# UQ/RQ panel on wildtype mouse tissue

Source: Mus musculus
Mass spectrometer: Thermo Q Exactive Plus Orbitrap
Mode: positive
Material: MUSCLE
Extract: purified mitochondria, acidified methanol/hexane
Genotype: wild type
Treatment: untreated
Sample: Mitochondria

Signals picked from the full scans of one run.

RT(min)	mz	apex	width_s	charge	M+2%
8.64	947.729	1.5e4	3	-	-
8.64	943.710	1.4e4	1	1	-
8.64	908.683	1.3e4	4	-	-
8.64	882.654	1.3e4	1	-	-
8.64	688.524	3.2e4	64	1	-
8.64	788.896	2.8e4	70	-	-
8.64	883.663	2.2e4	2	-	-
8.64	835.570	1.8e4	5	-	-
8.64	892.685	1.7e4	4	-	-
8.64	774.585	1.7e4	28	-	-
8.64	697.655	2.3e4	69	1	-
8.64	639.617	1.7e4	17	-	-
8.64	811.564	1.4e4	2	-	-
8.64	945.722	1.3e4	2	-	-
8.64	872.740	1.3e4	2	-	-
8.64	673.538	1.5e4	2	-	-
8.65	907.872	1.7e4	5	-	-
8.65	659.512	1.5e4	9	-	-
8.65	610.631	4.8e4	1	-	-
8.65	661.505	2.3e4	5	-	-
8.65	817.448	2.2e4	12	-	-
8.65	918.702	1.6e4	3	-	-
8.65	841.677	1.6e4	5	1	-
8.66	913.719	2.1e4	3	-	-
8.66	793.605	1.8e4	4	-	-
8.66	677.486	1.7e4	6	-	-
8.66	946.723	1.3e4	3	-	-
8.66	706.510	1.2e4	10	-	-
8.66	791.559	1.2e4	2	-	-
8.66	732.559	2.0e4	3	-	-
8.66	617.470	1.7e4	22	-	-
8.66	775.579	1.5e4	7	-	-
8.67	750.524	2.8e4	18	-	-
8.67	885.694	2.3e4	12	-	-
8.67	879.609	2.3e4	7	-	-
8.67	713.442	1.8e4	19	-	-
8.67	605.519	1.8e4	1	-	-
8.67	880.631	1.8e4	1	-	-
8.67	721.497	1.4e4	3	-	-
8.67	843.679	1.3e4	1	-	-
8.67	633.462	1.3e4	2	-	-
8.67	760.862	1.2e4	27	-	-
8.67	937.716	2.3e4	9	1	-
8.67	912.713	2.3e4	21	-	-
8.67	883.674	2.3e4	4	-	-
8.67	935.703	2.2e4	3	-	-
8.67	891.686	2.2e4	9	-	-
8.67	907.665	2.1e4	3	-	-
8.67	605.420	2.0e4	20	-	-
8.67	649.447	2.0e4	5	-	-
8.67	910.695	1.9e4	3	-	-
8.67	645.503	1.9e4	3	-	-
8.67	702.414	1.8e4	11	-	-
8.67	933.688	1.7e4	4	-	-
8.67	939.728	1.6e4	9	-	-
8.67	915.697	1.5e4	5	-	-
8.67	943.717	1.5e4	8	-	-
8.67	918.693	1.4e4	2	-	-
8.67	735.539	1.3e4	3	-	-
8.67	841.663	1.3e4	1	-	-
8.67	726.457	2.3e4	9	-	-
8.67	730.565	2.1e4	3	-	-
8.67	673.537	1.5e4	1	-	-
8.67	700.545	1.5e4	1	-	-
8.67	731.488	2.3e4	30	-	-
8.67	746.559	1.4e4	19	-	-
8.68	693.475	1.5e4	2	-	-
8.68	619.427	1.4e4	1	-	-
8.68	837.594	1.3e4	2	-	-
8.68	962.906	1.2e4	3	-	-
8.68	811.569	1.5e4	3	-	-
8.68	792.591	2.0e4	5	-	-
8.68	673.540	1.6e4	1	-	-
8.68	648.473	1.6e4	3	-	-
8.68	791.549	1.3e4	3	-	-
8.69	788.611	2.1e4	14	-	-
8.69	767.529	1.4e4	2	-	-
8.69	764.562	1.2e4	4	-	-
8.69	787.602	1.3e4	4	-	-
8.70	871.719	2.7e4	22	-	-
8.70	645.509	1.9e4	6	1	-
8.70	941.704	1.4e4	1	-	-
8.70	907.677	2.3e4	2	-	-
8.70	903.544	2.2e4	9	-	-
8.70	710.511	1.9e4	7	-	-
8.70	899.756	1.7e4	2	-	-
8.70	939.742	1.6e4	7	-	-
8.70	918.704	1.5e4	3	-	-
8.70	706.508	1.3e4	11	-	-
8.70	910.686	2.1e4	3	-	-
8.70	835.565	2.1e4	3	-	-
8.70	913.708	2.0e4	2	-	-
8.70	819.592	1.5e4	7	1	-
8.70	943.729	1.4e4	2	-	-
8.70	761.589	1.3e4	2	-	-
8.70	777.582	1.5e4	9	-	-
8.71	879.611	2.1e4	6	-	-
8.71	713.449	1.3e4	1	-	-
8.72	935.719	2.3e4	4	-	-
8.72	643.518	1.4e4	14	-	-
8.72	861.605	1.3e4	5	-	-
8.72	841.671	1.2e4	3	1	-
8.73	902.544	2.5e4	12	-	-
8.73	751.527	2.2e4	17	-	-
8.73	629.497	1.6e4	1	-	-
8.73	648.468	1.4e4	8	-	-
8.73	907.848	1.7e4	5	-	-
8.73	762.555	1.6e4	2	-	-
8.73	639.603	1.5e4	1	-	-
8.74	738.539	1.2e4	7	-	-
8.74	696.650	4.5e4	72	-	-
8.75	789.899	1.8e4	48	-	-
8.75	649.440	1.7e4	7	-	-
8.75	910.694	1.5e4	3	-	-
8.75	705.512	1.4e4	15	-	-
8.75	693.474	1.4e4	3	-	-
8.75	843.678	1.2e4	1	-	-
8.75	673.537	1.5e4	2	-	-
8.75	649.450	1.4e4	1	-	-
8.75	791.551	1.3e4	3	-	-
8.75	935.719	1.8e4	1	-	-
8.75	939.728	1.7e4	2	-	-
8.75	933.705	1.5e4	1	-	-
8.75	887.690	1.3e4	2	-	-
8.76	750.527	2.3e4	2	-	-
8.76	832.632	1.2e4	7	-	-
8.76	732.552	2.1e4	5	-	-
8.76	817.447	1.6e4	1	-	-
8.77	617.471	1.7e4	11	-	-
8.77	909.683	3.5e4	20	-	-
8.77	796.527	1.9e4	21	1	-
8.77	892.691	1.6e4	10	-	-
8.77	762.563	1.5e4	3	-	-
8.77	659.512	1.5e4	12	-	-
8.77	945.724	1.3e4	13	-	-
8.77	937.722	1.9e4	4	-	-
8.77	788.609	1.9e4	5	-	-
8.77	817.472	1.8e4	1	-	-
8.78	677.485	1.6e4	6	-	-
8.78	915.704	1.3e4	4	-	-
8.78	843.684	1.2e4	3	-	-
8.78	917.702	2.7e4	13	1	-
8.78	700.558	1.3e4	2	-	-
8.78	865.665	1.2e4	4	-	-
8.78	716.556	2.2e4	1	-	-
8.78	601.467	1.7e4	5	-	-
8.78	751.519	1.6e4	2	-	-
8.78	661.499	2.1e4	2	-	-
8.79	605.421	1.5e4	3	-	-
8.79	861.605	1.3e4	3	-	-
8.79	727.463	1.9e4	9	-	-
8.79	774.588	1.3e4	3	-	-
8.80	925.754	1.4e4	3	-	-
8.80	872.739	1.2e4	2	-	-
8.80	764.558	1.2e4	3	-	-
8.80	792.591	1.9e4	15	-	-
8.80	880.623	1.4e4	3	-	-
8.80	939.745	1.4e4	1	-	-
8.81	719.547	1.4e4	1	-	-
8.81	817.449	2.0e4	6	-	-
8.81	912.708	1.8e4	1	-	-
8.82	907.677	2.0e4	2	-	-
8.82	645.506	1.9e4	18	-	-
8.82	673.527	1.7e4	4	-	-
8.82	643.524	1.5e4	2	-	-
8.82	938.726	1.4e4	4	-	-
8.82	633.455	1.2e4	4	-	-
8.82	751.526	1.9e4	3	-	-
8.82	732.559	1.9e4	3	-	-
8.82	642.376	2.1e4	2	-	-
8.82	939.732	1.7e4	2	-	-
8.82	872.741	1.3e4	2	-	-
8.83	721.501	1.4e4	10	-	-
8.83	913.718	1.9e4	8	-	-
8.83	726.460	1.8e4	2	-	-
8.83	880.607	1.4e4	2	-	-
8.83	791.549	1.3e4	3	-	-
8.83	642.513	2.9e4	71	-	-
8.83	611.619	2.5e4	79	-	-
8.83	719.549	1.4e4	1	-	-
8.84	614.488	2.5e4	4	-	-
8.84	939.745	1.3e4	2	-	-
8.84	760.580	1.9e4	47	-	-
8.84	935.707	1.7e4	1	-	-
8.85	899.752	1.6e4	4	-	-
8.85	925.759	1.5e4	2	-	-
8.85	906.850	1.4e4	5	-	-
8.85	887.704	1.3e4	1	-	-
8.86	832.631	1.4e4	4	-	-
8.86	879.609	2.2e4	7	-	-
8.86	735.542	1.3e4	2	-	-
8.86	791.548	1.3e4	1	-	-
8.87	649.447	1.8e4	4	-	-
8.87	619.438	1.3e4	11	-	-
8.87	721.496	1.3e4	7	-	-
8.87	814.641	1.3e4	7	-	-
8.87	910.691	2.1e4	3	-	-
8.88	751.527	1.8e4	5	-	-
8.88	673.537	1.6e4	5	-	-
8.88	730.563	2.0e4	13	-	-
8.88	880.609	1.4e4	2	-	-
8.88	661.504	2.3e4	21	1	-
8.88	937.720	2.2e4	7	-	-
8.88	751.522	2.0e4	2	-	-
8.88	702.414	1.9e4	7	-	-
8.88	863.621	1.8e4	6	1	-
8.88	892.687	1.8e4	6	-	-
8.88	659.519	1.3e4	2	-	-
8.89	702.534	1.9e4	10	1	-
8.89	738.540	1.3e4	9	-	-
8.89	935.712	2.5e4	3	-	-
8.89	886.699	1.8e4	16	-	-
8.89	788.611	1.8e4	8	-	-
8.89	689.525	1.7e4	17	-	-
8.89	677.484	1.6e4	5	-	-
8.89	925.771	1.6e4	2	-	-
8.89	649.440	1.4e4	1	-	-
8.89	865.668	1.4e4	5	-	-
8.89	648.466	1.3e4	3	-	-
8.90	907.665	2.2e4	7	1	-
8.90	879.605	2.1e4	3	-	-
8.90	748.554	2.0e4	13	-	-
8.90	605.418	1.7e4	10	-	-
8.90	777.580	1.3e4	9	-	-
8.90	927.725	1.3e4	3	-	-
8.90	913.714	1.8e4	3	-	-
8.90	700.557	1.5e4	18	-	-
8.90	819.591	1.2e4	3	-	-
8.90	643.526	1.3e4	4	-	-
8.90	943.715	1.6e4	9	-	-
8.91	710.511	2.1e4	19	-	-
8.92	762.559	1.6e4	12	-	-
8.92	880.617	1.3e4	1	-	-
8.92	836.582	1.6e4	10	-	-
8.93	610.616	5.0e4	18	-	-
8.93	910.697	2.2e4	4	-	-
8.93	941.716	1.5e4	9	-	-
8.93	659.512	1.4e4	6	-	-
8.93	744.586	1.3e4	1	-	-
8.93	935.702	2.2e4	2	-	-
8.93	884.686	1.9e4	13	-	-
8.93	933.693	1.8e4	12	-	-
8.93	817.470	1.4e4	6	-	-
8.93	775.580	1.3e4	5	-	-
8.93	925.752	1.3e4	4	-	-
8.94	731.489	2.4e4	20	-	-
8.94	796.543	1.5e4	2	-	-
8.94	689.533	1.7e4	3	-	-
8.94	690.524	1.7e4	13	-	-
8.95	920.713	3.4e4	9	-	-
8.95	883.675	3.0e4	8	-	-
8.95	885.695	2.8e4	14	-	-
8.95	907.662	2.7e4	4	-	-
8.95	632.648	2.4e4	5	-	-
8.95	605.529	2.1e4	4	-	-
8.95	913.716	1.9e4	2	-	-
8.95	879.597	1.9e4	1	1	-
8.95	918.702	1.9e4	8	-	-
8.95	727.464	1.9e4	14	-	-
8.95	939.733	1.8e4	5	-	-
8.95	899.745	1.6e4	2	-	-
8.95	776.577	1.6e4	49	-	-
8.95	936.714	1.6e4	10	-	-
8.95	908.681	1.5e4	2	-	-
8.95	761.579	1.4e4	10	-	-
8.95	857.660	1.3e4	1	-	-
8.95	940.749	1.3e4	1	-	-
8.95	843.691	1.2e4	2	-	-
8.95	868.698	2.2e4	33	-	-
8.95	793.591	1.7e4	1	-	-
8.95	648.476	1.3e4	2	-	-
8.95	639.603	1.3e4	2	-	-
8.96	732.557	2.0e4	14	-	-
8.96	880.628	1.3e4	1	-	-
8.97	702.535	1.7e4	4	-	-
8.97	610.617	5.0e4	2	-	-
8.97	773.435	2.8e4	9	-	-
8.97	841.674	1.7e4	2	-	-
8.97	886.705	1.5e4	4	-	-
8.97	643.519	1.5e4	5	-	-
8.97	610.631	4.8e4	1	-	-
8.97	793.590	1.8e4	2	-	-
8.97	735.817	1.4e4	21	-	-
8.98	730.562	2.1e4	5	-	-
8.98	819.593	1.3e4	5	-	-
8.98	935.703	2.6e4	1	-	-
8.98	884.684	2.0e4	7	-	-
8.98	796.526	1.9e4	11	-	-
8.98	912.717	1.9e4	9	-	-
8.98	617.470	1.6e4	5	-	-
8.98	881.633	1.6e4	2	-	-
8.98	925.753	1.6e4	2	-	-
8.98	892.682	1.6e4	2	-	-
8.98	677.484	1.6e4	3	-	-
8.98	938.727	1.5e4	8	-	-
8.98	836.581	1.5e4	6	-	-
8.98	899.765	1.4e4	1	-	-
8.98	721.502	1.3e4	6	-	-
8.98	674.514	1.3e4	3	-	-
8.98	946.722	1.3e4	9	-	-
8.98	673.529	1.6e4	4	-	-
8.98	880.613	1.5e4	3	-	-
8.98	624.603	1.4e4	9	-	-
8.98	791.554	1.6e4	6	-	-
8.98	858.672	1.4e4	2	-	-
8.99	817.450	1.8e4	4	-	-
8.99	943.710	1.3e4	2	-	-
8.99	865.675	1.3e4	2	-	-
8.99	774.585	1.4e4	10	-	-
8.99	693.475	1.4e4	2	-	-
8.99	751.523	1.8e4	1	-	-
8.99	746.571	1.3e4	1	-	-
8.99	649.448	1.9e4	2	-	-
9.00	727.455	1.8e4	1	-	-
9.00	629.503	1.6e4	30	-	-
9.00	793.602	1.7e4	2	-	-
9.00	792.584	1.5e4	3	-	-
9.00	924.749	1.4e4	2	-	-
9.01	734.815	2.7e4	59	-	-
9.01	702.538	1.6e4	2	-	-
9.01	648.474	1.5e4	3	-	-
9.01	693.471	1.3e4	2	-	-
9.01	638.617	2.4e4	2	-	-
9.01	811.575	1.6e4	1	-	-
9.01	689.523	1.4e4	4	-	-
9.01	706.508	1.4e4	4	-	-
9.01	790.588	1.2e4	1	-	-
9.01	633.454	1.2e4	10	-	-
9.02	673.537	1.5e4	2	-	-
9.03	686.435	2.7e4	2	-	-
9.03	891.687	2.3e4	17	-	-
9.03	924.759	2.3e4	18	-	-
9.03	907.662	2.1e4	3	-	-
9.03	918.703	1.9e4	10	-	-
9.03	886.701	1.6e4	2	-	-
9.03	865.670	1.5e4	2	-	-
9.03	899.751	1.3e4	2	-	-
9.03	647.469	1.3e4	4	-	-
9.03	751.531	1.7e4	2	-	-
9.03	760.575	1.7e4	1	1	-
9.03	717.553	1.3e4	16	-	-
9.04	727.463	2.0e4	4	-	-
9.04	659.510	1.4e4	4	-	-
9.04	792.585	1.7e4	2	-	-
9.04	817.469	1.6e4	1	-	-
9.05	610.632	5.3e4	3	-	-
9.05	871.713	2.2e4	1	-	-
9.05	767.532	2.2e4	32	-	-
9.05	951.670	1.2e4	3	-	-
9.06	656.526	1.6e4	40	-	-
9.06	652.636	1.3e4	11	-	-
9.06	933.693	1.6e4	4	-	-
9.06	689.530	1.6e4	3	-	-
9.06	751.522	1.8e4	3	-	-
9.06	649.443	1.7e4	4	-	-
9.06	817.472	1.5e4	1	-	-
9.06	601.469	1.9e4	22	-	-
9.06	673.532	1.5e4	10	-	-
9.06	819.598	1.3e4	4	-	-
9.07	730.563	2.0e4	3	-	-
9.07	614.489	2.9e4	26	-	-
9.07	617.471	1.8e4	9	-	-
9.07	632.648	2.4e4	15	-	-
9.07	937.718	2.3e4	20	-	-
9.07	713.443	2.0e4	17	-	-
9.07	677.487	1.9e4	7	-	-
9.07	796.531	1.9e4	5	-	-
9.07	811.563	1.6e4	5	-	-
9.07	863.619	1.5e4	3	-	-
9.07	858.662	1.5e4	10	-	-
9.07	886.700	1.4e4	7	-	-
9.07	636.471	1.3e4	1	-	-
9.07	705.510	1.3e4	12	-	-
9.07	941.717	1.3e4	7	-	-
9.07	835.574	2.1e4	16	-	-
9.07	774.582	1.4e4	4	-	-
9.07	790.588	1.3e4	7	-	-
9.08	638.618	2.7e4	4	1	-
9.08	791.551	1.4e4	3	-	-
9.08	792.595	1.8e4	10	-	-
9.08	777.584	1.5e4	8	-	-
9.08	612.505	1.4e4	35	-	-
9.08	639.410	1.3e4	5	-	-
9.08	649.445	1.4e4	1	1	-
9.09	610.631	5.0e4	1	-	-
9.09	938.730	1.3e4	3	-	-
9.09	753.514	1.9e4	7	-	-
9.09	939.733	1.3e4	1	-	-
9.09	746.558	1.3e4	9	-	-
9.09	730.564	2.1e4	14	-	-
9.10	702.536	2.0e4	12	-	-
9.10	899.754	1.3e4	3	-	-
9.10	746.569	1.5e4	1	-	-
9.10	719.546	1.3e4	7	-	-
9.10	643.519	1.5e4	24	-	-
9.10	857.659	1.3e4	7	-	-
9.10	841.671	1.3e4	5	-	-
9.10	814.645	1.3e4	5	-	-
9.11	793.599	1.8e4	2	-	-
9.11	884.689	1.7e4	4	-	-
